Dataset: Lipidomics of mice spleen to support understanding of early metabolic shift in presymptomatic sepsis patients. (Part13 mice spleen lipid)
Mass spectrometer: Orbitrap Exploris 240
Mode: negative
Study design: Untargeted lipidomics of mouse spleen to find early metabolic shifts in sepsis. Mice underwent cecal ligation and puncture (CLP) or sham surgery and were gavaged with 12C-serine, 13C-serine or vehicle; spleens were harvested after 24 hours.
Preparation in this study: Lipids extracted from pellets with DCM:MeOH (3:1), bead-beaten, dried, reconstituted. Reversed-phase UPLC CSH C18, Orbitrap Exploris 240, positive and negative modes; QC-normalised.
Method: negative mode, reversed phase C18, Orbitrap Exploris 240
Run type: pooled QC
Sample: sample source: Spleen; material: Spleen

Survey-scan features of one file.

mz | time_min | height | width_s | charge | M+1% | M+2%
808.037 | 4.25 | 3.1e6 | 5 | 1 | 68 | -
297.047 | 4.25 | 2.7e6 | 4 | - | - | -
719.149 | 4.25 | 1.2e6 | 4 | 1 | 67 | 73
828.095 | 4.25 | 1.1e6 | 5 | 1 | 69 | 54
371.066 | 4.25 | 1.0e6 | 4 | 1 | 30 | 16
298.047 | 4.25 | 5.1e5 | 4 | - | - | -
224.027 | 4.25 | 5.0e5 | 5 | - | - | -
746.168 | 4.25 | 4.5e5 | 4 | 1 | 59 | 39
299.043 | 4.25 | 3.5e5 | 4 | 1 | 15 | -
873.162 | 4.25 | 3.2e5 | 5 | 1 | 72 | -
797.167 | 4.25 | 3.2e5 | 4 | 1 | 78 | -
595.101 | 4.27 | 1.0e6 | 5 | 1 | 53 | 42
731.157 | 4.27 | 4.7e5 | 3 | 1 | 63 | 50
793.502 | 4.28 | 2.6e6 | 5 | 1 | 50 | 13
785.089 | 4.28 | 4.6e5 | 10 | - | - | -
859.112 | 4.29 | 7.1e5 | 5 | 1 | 71 | 56
219.845 | 4.29 | 3.8e5 | 10 | - | - | -
834.005 | 4.30 | 1.8e6 | 4 | 1 | 74 | 84
815.081 | 4.30 | 1.6e6 | 4 | 1 | 81 | 64
844.035 | 4.30 | 7.2e5 | 4 | 1 | 74 | 58
781.094 | 4.30 | 6.8e5 | 4 | 1 | 72 | 85
871.979 | 4.30 | 3.4e5 | 3 | 1 | 52 | 45
655.067 | 4.31 | 8.8e5 | 5 | 1 | 61 | 49
715.125 | 4.31 | 5.1e5 | 7 | 1 | 69 | -
867.518 | 4.33 | 4.3e5 | 4 | 1 | 48 | -
854.497 | 4.33 | 3.0e5 | 4 | 1 | 63 | -
579.070 | 4.34 | 7.7e5 | 5 | - | - | -
967.988 | 4.34 | 3.3e5 | 5 | - | - | -
966.992 | 4.34 | 3.2e5 | 6 | - | - | -
699.095 | 4.34 | 3.2e5 | 4 | - | - | -
849.110 | 4.35 | 2.0e6 | 5 | 1 | 74 | 65
934.067 | 4.35 | 5.9e5 | 7 | 1 | 76 | 49
974.021 | 4.35 | 3.2e5 | 7 | 1 | 75 | 99
788.146 | 4.35 | 3.2e5 | 9 | - | - | -
975.967 | 4.35 | 2.9e5 | 4 | - | - | -
794.143 | 4.35 | 2.8e5 | 3 | - | - | -
461.116 | 4.36 | 2.0e6 | 6 | 1 | 38 | 30
731.066 | 4.36 | 2.0e6 | 4 | 1 | 64 | 52
924.037 | 4.36 | 1.9e6 | 6 | 1 | 72 | 86
507.121 | 4.36 | 8.4e5 | 7 | - | - | -
819.517 | 4.36 | 6.2e5 | 5 | 1 | 40 | -
508.122 | 4.36 | 4.6e5 | 7 | - | - | -
938.092 | 4.36 | 4.4e5 | 8 | 1 | 88 | 99
930.058 | 4.36 | 3.9e5 | 8 | 1 | 61 | 61
965.080 | 4.36 | 3.3e5 | 3 | 1 | 67 | -
905.977 | 4.38 | 1.6e6 | 7 | 1 | 55 | 61
903.979 | 4.38 | 1.0e6 | 7 | 1 | 88 | -
779.115 | 4.38 | 8.3e5 | 8 | 1 | 73 | 88
431.033 | 4.38 | 7.1e5 | 5 | 1 | 35 | -
879.113 | 4.38 | 5.7e5 | 4 | 1 | 52 | -
509.119 | 4.38 | 3.5e5 | 7 | - | - | -
963.991 | 4.38 | 3.3e5 | 7 | 1 | 67 | 109
1487.285 | 4.40 | 9.4e5 | 4 | 1 | 123 | -
815.139 | 4.40 | 4.2e5 | 4 | 1 | 63 | -
869.009 | 4.40 | 4.2e5 | 7 | 1 | 81 | -
201.071 | 4.40 | 3.2e5 | 7 | - | - | -
912.012 | 4.40 | 3.0e5 | 10 | - | - | -
891.075 | 4.40 | 2.9e5 | 5 | - | - | -
653.088 | 4.41 | 1.7e6 | 5 | 1 | 63 | 42
203.087 | 4.41 | 1.2e6 | 5 | - | - | -
761.147 | 4.41 | 1.0e6 | 7 | 1 | 59 | 48
744.227 | 4.41 | 9.6e5 | 5 | - | - | -
744.051 | 4.41 | 7.8e5 | 5 | 1 | 67 | -
828.094 | 4.41 | 6.9e5 | 11 | - | - | -
719.149 | 4.41 | 6.9e5 | 10 | - | - | -
1399.233 | 4.41 | 6.6e5 | 4 | 1 | 77 | 52
879.194 | 4.41 | 6.4e5 | 4 | - | - | -
871.008 | 4.41 | 6.2e5 | 7 | 1 | 63 | -
447.064 | 4.41 | 5.9e5 | 9 | 1 | 35 | -
880.195 | 4.41 | 5.8e5 | 4 | 1 | 77 | -
581.049 | 4.41 | 5.1e5 | 8 | 1 | 56 | 47
787.147 | 4.41 | 4.9e5 | 8 | - | - | -
739.088 | 4.41 | 4.0e5 | 5 | 1 | 51 | -
599.060 | 4.41 | 3.8e5 | 4 | 1 | 43 | -
731.177 | 4.41 | 3.8e5 | 14 | - | - | -
744.252 | 4.41 | 3.6e5 | 4 | - | - | -
1397.236 | 4.41 | 3.4e5 | 3 | 1 | 127 | -
860.065 | 4.42 | 2.8e6 | 10 | 1 | 69 | 61
717.104 | 4.42 | 2.1e6 | 10 | 1 | 68 | 72
371.066 | 4.42 | 1.8e6 | 5 | 1 | 29 | 21
824.147 | 4.42 | 1.6e6 | 9 | 1 | 76 | 55
1338.268 | 4.42 | 1.2e6 | 3 | 1 | 103 | 87
888.011 | 4.42 | 1.2e6 | 12 | 1 | 68 | 68
887.016 | 4.42 | 9.8e5 | 12 | - | - | -
1337.267 | 4.42 | 8.5e5 | 3 | - | - | -
1248.220 | 4.42 | 6.8e5 | 3 | 1 | 112 | 70
567.087 | 4.42 | 6.5e5 | 6 | 1 | 42 | 20
721.146 | 4.42 | 6.1e5 | 8 | 1 | 59 | -
720.149 | 4.42 | 5.8e5 | 8 | - | - | -
820.133 | 4.42 | 5.5e5 | 8 | - | - | -
821.124 | 4.42 | 5.3e5 | 7 | 1 | 81 | 61
203.074 | 4.42 | 4.8e5 | 5 | - | - | -
299.044 | 4.42 | 4.2e5 | 5 | - | - | -
873.047 | 4.42 | 3.6e5 | 5 | 1 | 72 | 74
297.047 | 4.43 | 2.4e6 | 6 | - | - | -
801.134 | 4.43 | 1.6e6 | 13 | 1 | 40 | -
521.083 | 4.43 | 1.1e6 | 7 | 1 | 46 | 34
373.045 | 4.43 | 1.0e6 | 5 | 1 | 26 | -
886.013 | 4.43 | 9.5e5 | 13 | - | - | -
299.027 | 4.43 | 8.0e5 | 6 | - | - | -
298.047 | 4.43 | 5.6e5 | 7 | - | - | -
288.936 | 4.43 | 4.4e5 | 21 | - | - | -
225.008 | 4.43 | 3.4e5 | 6 | - | - | -
339.199 | 4.43 | 2.9e5 | 16 | - | - | -
1025.161 | 4.44 | 1.7e6 | 5 | 1 | 92 | 95
1116.212 | 4.44 | 1.6e6 | 4 | 1 | 80 | 60
1115.211 | 4.44 | 1.4e6 | 3 | - | - | -
683.135 | 4.44 | 9.6e5 | 5 | 1 | 59 | -
595.100 | 4.44 | 5.2e5 | 3 | - | - | -
565.090 | 4.44 | 3.0e5 | 5 | - | - | -
611.132 | 4.44 | 2.8e5 | 6 | - | - | -
639.127 | 4.45 | 3.0e6 | 5 | 1 | 60 | 40
593.122 | 4.45 | 2.7e6 | 5 | 1 | 53 | 29
722.050 | 4.45 | 5.8e5 | 6 | 1 | 69 | -
813.974 | 4.45 | 4.6e5 | 6 | 1 | 67 | -
935.111 | 4.45 | 3.9e5 | 5 | 1 | 87 | -
1332.172 | 4.45 | 3.9e5 | 3 | 1 | 74 | 100
881.082 | 4.45 | 2.8e5 | 5 | 1 | 73 | 89
727.102 | 4.46 | 1.9e6 | 6 | 1 | 62 | 53
784.050 | 4.46 | 1.5e6 | 6 | 1 | 65 | 49
753.964 | 4.46 | 1.0e6 | 7 | 1 | 48 | -
788.076 | 4.46 | 7.7e5 | 6 | 1 | 71 | 71
824.004 | 4.46 | 7.4e5 | 6 | 1 | 56 | 71
815.973 | 4.46 | 5.8e5 | 6 | 1 | 52 | 48
769.147 | 4.46 | 4.3e5 | 6 | 1 | 67 | 55
780.046 | 4.46 | 3.5e5 | 6 | 1 | 68 | 51
739.051 | 4.46 | 3.3e5 | 4 | - | - | -
834.037 | 4.46 | 3.0e5 | 6 | - | - | -
759.957 | 4.46 | 2.9e5 | 5 | - | - | -
654.302 | 4.47 | 1.8e6 | 5 | 1 | 31 | -
755.961 | 4.47 | 1.1e6 | 10 | 1 | 55 | 63
805.079 | 4.48 | 3.3e5 | 2 | - | - | -
761.996 | 4.48 | 2.9e5 | 9 | 1 | 65 | -
695.130 | 4.49 | 7.4e5 | 5 | 1 | 52 | 37
821.065 | 4.49 | 6.5e5 | 12 | - | - | -
564.344 | 4.50 | 1.6e6 | 5 | 1 | 39 | 9
346.177 | 4.50 | 4.1e5 | 4 | - | - | -
714.054 | 4.50 | 2.8e5 | 7 | 1 | 54 | 62
519.103 | 4.56 | 2.7e6 | 7 | 1 | 48 | 31
789.144 | 4.56 | 2.2e6 | 5 | 1 | 70 | 58
609.154 | 4.56 | 3.7e5 | 6 | 1 | 49 | 39
715.126 | 4.57 | 5.0e5 | 13 | - | - | -
645.130 | 4.57 | 3.9e5 | 8 | 1 | 65 | 78
878.121 | 4.57 | 3.5e5 | 6 | - | - | -
843.517 | 4.57 | 3.3e5 | 5 | 1 | 55 | 18
879.119 | 4.57 | 3.3e5 | 6 | 1 | 45 | -
759.170 | 4.58 | 3.1e5 | 6 | 1 | 72 | -
669.120 | 4.59 | 2.1e6 | 8 | 1 | 62 | 37
206.973 | 4.60 | 1.5e6 | 14 | 1 | 5 | -
580.071 | 4.60 | 9.6e5 | 17 | - | - | -
795.147 | 4.60 | 7.4e5 | 7 | 1 | 71 | 74
581.069 | 4.60 | 6.9e5 | 10 | 1 | 38 | 17
736.016 | 4.60 | 4.8e5 | 9 | 1 | 58 | -
822.166 | 4.60 | 4.4e5 | 7 | 1 | 70 | 64
886.027 | 4.60 | 3.8e5 | 5 | - | - | -
256.955 | 4.60 | 3.8e5 | 13 | - | - | -
754.076 | 4.60 | 3.1e5 | 8 | - | - | -
221.842 | 4.60 | 2.9e5 | 13 | - | - | -
725.121 | 4.61 | 1.0e6 | 8 | 1 | 57 | 39
744.047 | 4.61 | 7.9e5 | 8 | 1 | 61 | 79
734.018 | 4.61 | 4.3e5 | 9 | 1 | 66 | -
829.134 | 4.63 | 2.3e6 | 7 | 1 | 74 | 58
848.058 | 4.64 | 2.7e6 | 7 | 1 | 79 | 91
858.087 | 4.64 | 1.9e6 | 6 | 1 | 74 | 58
884.035 | 4.64 | 2.9e5 | 6 | - | - | -
219.845 | 4.65 | 5.0e5 | 12 | - | - | -
210.950 | 4.65 | 4.3e5 | 14 | - | - | -
833.123 | 4.65 | 3.5e5 | 7 | 1 | 54 | -
869.533 | 4.67 | 5.3e5 | 5 | 1 | 55 | 15
695.130 | 4.68 | 5.7e5 | 3 | 1 | 52 | -
704.026 | 4.68 | 3.2e5 | 2 | 1 | 55 | 88
896.082 | 4.69 | 9.8e5 | 4 | - | - | -
902.115 | 4.70 | 1.6e6 | 14 | 1 | 67 | 55
745.138 | 4.70 | 1.1e6 | 5 | 1 | 47 | -
907.059 | 4.70 | 3.6e5 | 3 | 1 | 59 | -
579.070 | 4.71 | 1.9e6 | 11 | - | - | -
671.097 | 4.71 | 1.7e6 | 5 | - | - | -
673.097 | 4.71 | 9.6e5 | 3 | 1 | 44 | -
886.052 | 4.72 | 2.7e6 | 22 | 1 | 54 | -
822.118 | 4.73 | 1.4e6 | 5 | 1 | 58 | 33
821.115 | 4.73 | 1.2e6 | 5 | - | - | -
920.030 | 4.73 | 1.0e6 | 17 | - | - | -
871.184 | 4.73 | 9.9e5 | 5 | - | - | -
823.184 | 4.73 | 9.8e5 | 9 | 1 | 73 | -
819.518 | 4.73 | 8.7e5 | 3 | - | - | -
887.117 | 4.73 | 4.6e5 | 3 | - | - | -
804.100 | 4.74 | 3.0e6 | 5 | 1 | 78 | 44
885.054 | 4.74 | 2.9e6 | 24 | - | - | -
805.118 | 4.74 | 2.2e6 | 6 | - | - | -
203.074 | 4.74 | 1.6e6 | 5 | - | - | -
507.121 | 4.74 | 1.6e6 | 7 | 1 | 44 | -
922.028 | 4.74 | 1.1e6 | 7 | - | - | -
837.175 | 4.74 | 1.0e6 | 7 | 1 | 74 | 79
505.123 | 4.74 | 8.1e5 | 6 | - | - | -
849.206 | 4.74 | 8.0e5 | 5 | - | - | -
903.075 | 4.74 | 6.1e5 | 4 | - | - | -
227.022 | 4.74 | 4.9e5 | 6 | - | - | -
836.179 | 4.74 | 4.3e5 | 7 | - | - | -
391.092 | 4.74 | 3.7e5 | 6 | - | - | -
909.078 | 4.76 | 1.8e6 | 5 | 1 | 55 | 65
